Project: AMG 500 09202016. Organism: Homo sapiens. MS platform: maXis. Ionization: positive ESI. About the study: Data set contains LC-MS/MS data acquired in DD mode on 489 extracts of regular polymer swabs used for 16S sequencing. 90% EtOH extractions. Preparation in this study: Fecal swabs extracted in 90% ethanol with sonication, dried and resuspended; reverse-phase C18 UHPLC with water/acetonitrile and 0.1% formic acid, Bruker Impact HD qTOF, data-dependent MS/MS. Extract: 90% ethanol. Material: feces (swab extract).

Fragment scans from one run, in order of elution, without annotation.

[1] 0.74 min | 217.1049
+++ (>30%): 217.1034
++ (10-30%): 97.0646 / 141.0559 / 174.1386 / 176.9850 / 180.9109 / 192.1425 / 193.9583
+ (<10%): 100.9916 / 149.9365 / 152.9447 / 179.0553

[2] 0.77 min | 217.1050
+++ (>30%): 217.1031
+ (<10%): 123.0285 / 133.9207 / 188.9279 / 200.1299 / 201.1131

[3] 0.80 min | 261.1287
+++ (>30%): 261.1277
++ (10-30%): 139.0809 / 142.0527 / 214.9272 / 218.9337 / 237.9109 / 259.1163
+ (<10%): 112.9661 / 113.9625 / 132.1021 / 133.0447 / 150.9824 / 178.0882 / 187.0057 / 187.9741 / 257.0319 / 259.2027

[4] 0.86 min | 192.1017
+++ (>30%): 192.1032
++ (10-30%): 87.0391 / 146.0573 / 167.9707
+ (<10%): 90.9466 / 109.0985 / 118.0720 / 121.1047 / 123.9638 / 131.9501 / 149.0891 / 150.0969 / 151.1700 / 161.9851 / 163.0252 / 163.9631 / 169.9709 / 181.0345

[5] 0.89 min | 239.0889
+++ (>30%): 239.0891
++ (10-30%): 88.0485 / 187.9371
+ (<10%): 165.9751 / 171.9288 / 178.9196 / 213.9270 / 214.9138 / 220.0927 / 232.9433

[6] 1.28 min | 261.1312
+++ (>30%): 261.1339
++ (10-30%): 171.1061 / 206.9907 / 216.9430 / 225.0588 / 236.1490 / 259.1149
+ (<10%): 225.1075 / 239.8473

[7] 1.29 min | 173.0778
+++ (>30%): 173.0779
++ (10-30%): 107.0853 / 119.9483 / 125.9605
+ (<10%): 90.9027 / 143.9943 / 148.9787 / 154.9693

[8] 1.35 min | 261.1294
+++ (>30%): 261.1300
++ (10-30%): 137.0245 / 163.0185 / 191.9728 / 226.8838 / 237.1049 / 259.1158
+ (<10%): 85.0628 / 143.0978 / 145.0533 / 172.9797 / 191.0756 / 196.9986 / 199.0258 / 254.9614 / 255.0529

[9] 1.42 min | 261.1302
+++ (>30%): 261.1281
++ (10-30%): 81.0738 / 179.1055
+ (<10%): 136.9545 / 214.9310 / 259.0965 / 259.1374

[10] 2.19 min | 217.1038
+++ (>30%): 217.1032
++ (10-30%): 113.9703 / 128.9507 / 163.0221

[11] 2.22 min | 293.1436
+++ (>30%): 293.1415
++ (10-30%): 183.0828 / 205.0926 / 250.9760 / 277.0963
+ (<10%): 89.0525 / 107.0862 / 115.9613 / 133.0607 / 137.0143 / 143.0031 / 145.0171 / 159.0683 / 161.0635 / 163.0266 / 164.0331 / 165.0632 / 181.0389 / 207.0575 / 218.0887 / 227.0972 / 240.1157 / 249.0389 / 251.0768 / 251.2146 / 260.1739 / 273.9604

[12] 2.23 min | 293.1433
+++ (>30%): 207.0569 / 293.1420
++ (10-30%): 81.0370 / 133.0098 / 163.0282 / 189.0502 / 191.0277 / 196.0816 / 225.0622 / 233.0694 / 251.0829
+ (<10%): 111.0772 / 117.9568 / 174.0684 / 180.0686 / 188.1478 / 201.1313 / 203.0857 / 206.0952 / 227.1023 / 249.0031 / 249.1236

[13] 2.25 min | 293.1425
+++ (>30%): 293.1430
++ (10-30%): 145.0181 / 245.9697 / 251.0846
+ (<10%): 102.9462 / 143.9949 / 153.1318 / 161.0166 / 161.0680 / 163.0272 / 177.1127 / 181.0438 / 189.0416 / 207.0558 / 208.9855 / 225.0684 / 227.0964 / 236.0284 / 261.0840 / 267.2300 / 288.8423 / 289.0315

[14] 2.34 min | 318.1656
+++ (>30%): 318.1664
++ (10-30%): 89.0584 / 133.0845
+ (<10%): 93.0711 / 102.0720 / 108.0241 / 124.0813 / 135.1153 / 141.0388 / 174.8980 / 177.1098 / 185.0074 / 202.0286 / 215.0091 / 245.2291 / 255.2344 / 257.7368 / 273.0996 / 282.0787 / 295.8839 / 299.0548 / 299.1650 / 309.0891 / 316.1527

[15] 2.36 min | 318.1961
+++ (>30%): 80.0562 / 89.0600 / 133.0851
++ (10-30%): 102.0670 / 111.0725 / 124.0835 / 177.1138 / 283.1791
+ (<10%): 95.0871 / 134.0874 / 140.1102 / 142.8208 / 143.0205 / 147.0699 / 151.0922 / 155.1035 / 159.1028 / 180.0867 / 192.9724 / 194.0528 / 194.8999 / 199.0041 / 199.1180 / 203.0586 / 204.0979 / 221.1393 / 223.1454 / 226.0790 / 236.0316 / 237.0432 / 255.0673 / 265.1536 / 277.0454 / 295.8766 / 299.2669 / 316.1108

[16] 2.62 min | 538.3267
+++ (>30%): 89.0599 / 133.0856 / 177.1105
++ (10-30%): 87.0452 / 102.0678 / 124.0803 / 144.0790 / 155.0995 / 535.7928
+ (<10%): 80.0540 / 91.0531 / 103.0398 / 107.0702 / 115.0788 / 134.0873 / 146.0927 / 149.0214 / 164.1057 / 166.0918 / 174.1870 / 175.0965 / 178.1152 / 188.1050 / 193.0514 / 199.1246 / 200.1339 / 202.1166 / 210.1171 / 221.1373 / 232.1306 / 237.0674 / 243.1561 / 309.1482 / 525.2871 / 535.2873

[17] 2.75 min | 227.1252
+++ (>30%): 227.1230
++ (10-30%): 191.1423 / 209.1219
+ (<10%): 118.9650 / 151.1084 / 180.1416

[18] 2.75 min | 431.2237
+++ (>30%): 431.2280
++ (10-30%): 146.0894 / 166.0900
+ (<10%): 81.0683 / 89.0603 / 102.0641 / 105.0715 / 133.0810 / 135.9498 / 147.1120 / 149.0289 / 149.1207 / 152.0578 / 154.0948 / 155.0963 / 157.0962 / 160.0455 / 164.1786 / 168.1027 / 189.0433 / 189.1258 / 191.1264 / 195.1157 / 221.1372 / 222.1113 / 235.0908 / 236.0792 / 251.0771 / 301.1937 / 328.6753 / 376.3597 / 380.1864 / 401.0767 / 411.1498 / 423.1059 / 429.2214

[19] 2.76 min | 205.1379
+++ (>30%): 87.0435
++ (10-30%): 142.0729 / 143.0737 / 178.1193 / 179.1315
+ (<10%): 101.0927

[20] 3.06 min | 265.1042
+++ (>30%): 265.1056
++ (10-30%): 119.0885 / 137.0512 / 197.0130 / 229.1928 / 239.0404 / 242.0391 / 250.9140 / 263.1837
+ (<10%): 137.0977 / 216.8650 / 227.0534 / 227.9710

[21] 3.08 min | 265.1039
+++ (>30%): 265.1024
++ (10-30%): 151.0507 / 225.1456 / 226.0434
+ (<10%): 113.0569 / 124.0359 / 149.0234 / 173.1354 / 178.0711 / 192.1683 / 221.2621 / 230.0367 / 231.0286 / 237.9966 / 257.0724

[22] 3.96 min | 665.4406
+++ (>30%): 665.4442
+ (<10%): 81.0670 / 89.0616 / 93.0722 / 105.0680 / 111.1194 / 115.0548 / 121.1016 / 124.0765 / 129.0684 / 131.0814 / 133.0835 / 135.1175 / 142.1719 / 143.0819 / 154.0793 / 189.1202 / 204.1183 / 211.1540 / 225.1640 / 227.1786 / 237.1532 / 243.1510 / 254.1388 / 275.1288 / 276.2045 / 293.1746 / 309.2032 / 329.2108 / 345.2290 / 367.2211 / 487.2666 / 547.2802 / 607.3165 / 608.3275 / 632.6976

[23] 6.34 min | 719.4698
+++ (>30%): 717.4766 / 719.4716
+ (<10%): 133.0985 / 184.0749 / 309.2801 / 311.2931 / 659.4749 / 660.4596

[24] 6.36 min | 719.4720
+++ (>30%): 717.4771 / 719.4716
+ (<10%): 87.0441 / 89.0619 / 117.0639 / 119.0837 / 147.1144 / 153.1656 / 184.0709 / 228.1930 / 258.2307 / 285.7717 / 294.3286 / 311.2918 / 337.3043 / 433.1986 / 515.3827 / 573.6052 / 648.0840 / 659.4704 / 716.5106 / 716.6738 / 717.3472

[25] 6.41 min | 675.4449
+++ (>30%): 673.4474 / 675.4461
+ (<10%): 101.0952 / 106.0610 / 115.1127 / 117.0910 / 119.0835 / 128.1032 / 133.0874 / 175.1311 / 205.2028 / 233.1776 / 237.1483 / 256.2119 / 257.1047 / 276.1046 / 283.2631 / 284.2884 / 311.2874 / 363.1736 / 373.3495 / 396.2525 / 433.3707 / 485.2563 / 501.9434 / 536.5445 / 557.3904 / 615.4428 / 672.4202

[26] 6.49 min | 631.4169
+++ (>30%): 629.4209 / 631.4178
+ (<10%): 87.0432 / 97.1043 / 105.0620 / 108.0947 / 111.0477 / 121.1003 / 131.0673 / 157.0975 / 168.0618 / 168.1081 / 170.1361 / 193.0951 / 244.1596 / 270.1017 / 284.1473 / 287.2669 / 311.3032 / 312.2997 / 319.0930 / 319.1394 / 321.2838 / 341.2342 / 363.1653 / 382.2260 / 386.3141 / 460.2626 / 464.3074 / 568.4196 / 570.4338 / 570.7149 / 571.4223 / 572.4144 / 625.0654 / 628.3835

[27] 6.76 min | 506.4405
+++ (>30%): 311.2946
++ (10-30%): 283.2593 / 312.3007
+ (<10%): 81.0730 / 85.1002 / 87.0470 / 95.0856 / 125.0934 / 129.0551 / 133.0831 / 147.1235 / 157.0996 / 173.1191 / 177.1148 / 187.0563 / 190.9116 / 191.1794 / 195.1227 / 207.1734 / 221.0661 / 227.2054 / 251.1582 / 270.9277 / 297.2492 / 311.2207 / 312.3362 / 313.3117 / 324.2911 / 360.2263 / 370.9875 / 371.0334 / 397.0318 / 461.3889 / 464.3973 / 488.3904 / 503.3088

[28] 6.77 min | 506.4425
+++ (>30%): 311.2952
++ (10-30%): 283.2623 / 312.2982 / 506.4414
+ (<10%): 79.0542 / 82.0732 / 83.0838 / 85.1013 / 89.0611 / 105.0724 / 108.0911 / 113.0976 / 125.0079 / 169.0646 / 198.0459 / 201.1681 / 203.1774 / 204.8875 / 205.0695 / 220.0936 / 223.1196 / 251.2172 / 286.2654 / 304.2346 / 311.1994 / 312.1243 / 313.3069 / 314.2909 / 326.3450 / 334.2494 / 383.3720 / 394.3428 / 418.2904 / 462.4016 / 486.3516 / 503.3513

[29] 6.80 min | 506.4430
+++ (>30%): 311.2975
++ (10-30%): 111.1205 / 181.1626 / 312.2942
+ (<10%): 89.0567 / 93.0715 / 143.0648 / 177.0756 / 277.1711 / 284.2612 / 291.2378 / 313.3004 / 325.2948 / 332.2167 / 344.3245 / 355.2683 / 369.3438 / 399.2466 / 429.0757 / 448.3531 / 461.3730 / 462.4141 / 487.3370

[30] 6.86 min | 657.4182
+++ (>30%): 657.4187
++ (10-30%): 585.4023
+ (<10%): 87.0468 / 94.0754 / 105.0625 / 110.1036 / 115.1113 / 143.1067 / 177.1569 / 190.8045 / 208.0768 / 214.1546 / 259.0782 / 261.1472 / 270.2785 / 282.1682 / 311.2949 / 312.2971 / 319.1385 / 339.1096 / 349.2821 / 355.3382 / 373.1519 / 399.1631 / 415.3512 / 445.0182 / 505.3299 / 527.3846 / 539.3780 / 539.8840 / 586.4005 / 611.4253 / 616.3314 / 654.4321 / 654.4968 / 655.4623

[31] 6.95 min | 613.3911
+++ (>30%): 613.3926
++ (10-30%): 541.3719
+ (<10%): 79.0511 / 83.0870 / 88.0493 / 89.0604 / 101.8519 / 105.0711 / 109.0982 / 149.1322 / 160.1234 / 189.1693 / 195.0309 / 199.1354 / 205.1897 / 219.2129 / 247.2493 / 275.1083 / 303.1044 / 312.2935 / 313.3125 / 367.3749 / 371.3675 / 371.3874 / 373.3636 / 379.3185 / 379.8591 / 412.3098 / 484.3693 / 492.4205 / 492.4596 / 521.9808 / 542.3764 / 597.8202 / 609.4521 / 610.4572

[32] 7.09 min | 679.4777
+++ (>30%): 679.4760
++ (10-30%): 339.3259
+ (<10%): 108.0836 / 119.0844 / 121.0960 / 133.0822 / 177.1065 / 185.1313 / 199.1640 / 200.1333 / 215.1279 / 238.1734 / 293.2857 / 299.2511 / 304.1693 / 309.2829 / 311.2929 / 312.3038 / 326.3099 / 340.3297 / 356.2628 / 392.1440 / 393.2458 / 443.3888 / 507.3657 / 536.5424 / 537.5428 / 538.5289 / 621.5005 / 665.5092 / 666.5208 / 675.4036 / 676.3613 / 676.4143 / 676.4598 / 677.4186

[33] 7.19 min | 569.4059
+++ (>30%): 569.4026
+ (<10%): 95.0854 / 111.0455 / 113.1331 / 119.0603 / 125.1000 / 145.1064 / 149.1345 / 157.0992 / 157.1316 / 161.1295 / 172.1185 / 177.0859 / 183.1177 / 205.1588 / 208.1293 / 215.1233 / 219.2086 / 221.1521 / 237.1619 / 241.1830 / 259.1231 / 275.1129 / 302.2267 / 311.2930 / 317.6674 / 329.3292 / 334.2607 / 339.3222 / 345.2394 / 362.2651 / 474.3402 / 483.3386 / 511.3937 / 567.4197 / 567.8802

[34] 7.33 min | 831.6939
+++ (>30%): 283.2627 / 311.2940
++ (10-30%): 284.2660 / 312.2973
+ (<10%): 313.2990

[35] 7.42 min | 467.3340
+++ (>30%): 467.3357
+ (<10%): 98.9830 / 123.1225 / 181.1018 / 211.1537 / 227.1979 / 229.7556 / 311.2917 / 313.2762 / 325.1993 / 341.1857 / 405.3350 / 427.2962 / 464.4189 / 465.1725 / 465.4339

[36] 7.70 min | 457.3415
+++ (>30%): 457.3462
+ (<10%): 82.0722 / 95.0846 / 98.9824 / 131.0849 / 140.1116 / 142.1161 / 155.0140 / 173.1206 / 175.0182 / 189.0971 / 283.2651 / 312.2415 / 331.2403 / 358.3591 / 399.3955 / 401.3558 / 416.3965 / 438.3976 / 438.4185 / 454.3305 / 454.4502 / 455.4056

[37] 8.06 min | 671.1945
+++ (>30%): 467.1083
++ (10-30%): 468.1108 / 469.1068
+ (<10%): 128.1422 / 206.0028 / 218.0025 / 220.0217 / 237.9966 / 248.0461 / 281.0345 / 282.0402 / 361.1191 / 364.1035 / 403.1651 / 404.1680

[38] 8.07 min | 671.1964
+++ (>30%): 467.1083
++ (10-30%): 468.1121 / 469.1074
+ (<10%): 116.0527 / 133.0867 / 160.0168 / 172.1164 / 206.0001 / 219.9791 / 220.0195 / 229.0311 / 231.9777 / 246.0436 / 283.2600 / 309.2682 / 311.2912 / 361.1288 / 403.1656 / 470.0987 / 471.1000 / 613.4433 / 669.4850

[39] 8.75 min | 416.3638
+++ (>30%): 151.0755 / 416.3629
++ (10-30%): 123.0760 / 150.0647 / 152.0773 / 177.0888 / 191.1078
+ (<10%): 78.0442 / 89.0634 / 95.0846 / 99.1210 / 120.8892 / 129.0656 / 130.0750 / 133.0866 / 137.0614 / 149.0984 / 151.1496 / 153.0858 / 163.1086 / 164.0798 / 165.0855 / 175.0776 / 176.0845 / 178.0931 / 190.1281 / 205.1213 / 215.1421 / 219.1330 / 246.1869 / 262.1956 / 281.1283 / 297.2726 / 312.2986 / 413.3385 / 414.3722

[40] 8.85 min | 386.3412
+++ (>30%): 386.3427
++ (10-30%): 370.3133
+ (<10%): 105.0695 / 109.1046 / 132.0854 / 148.1162 / 159.0788 / 174.0901 / 175.0923 / 177.1118 / 188.1045 / 198.0966 / 205.1514 / 213.0468 / 215.1246 / 228.1344 / 229.1469 / 230.1563 / 243.1586 / 244.1667 / 246.1853 / 248.8049 / 272.2010 / 286.2177 / 286.2538 / 340.2676 / 341.2734 / 354.1468 / 354.2789 / 356.2920 / 371.3213 / 384.3219
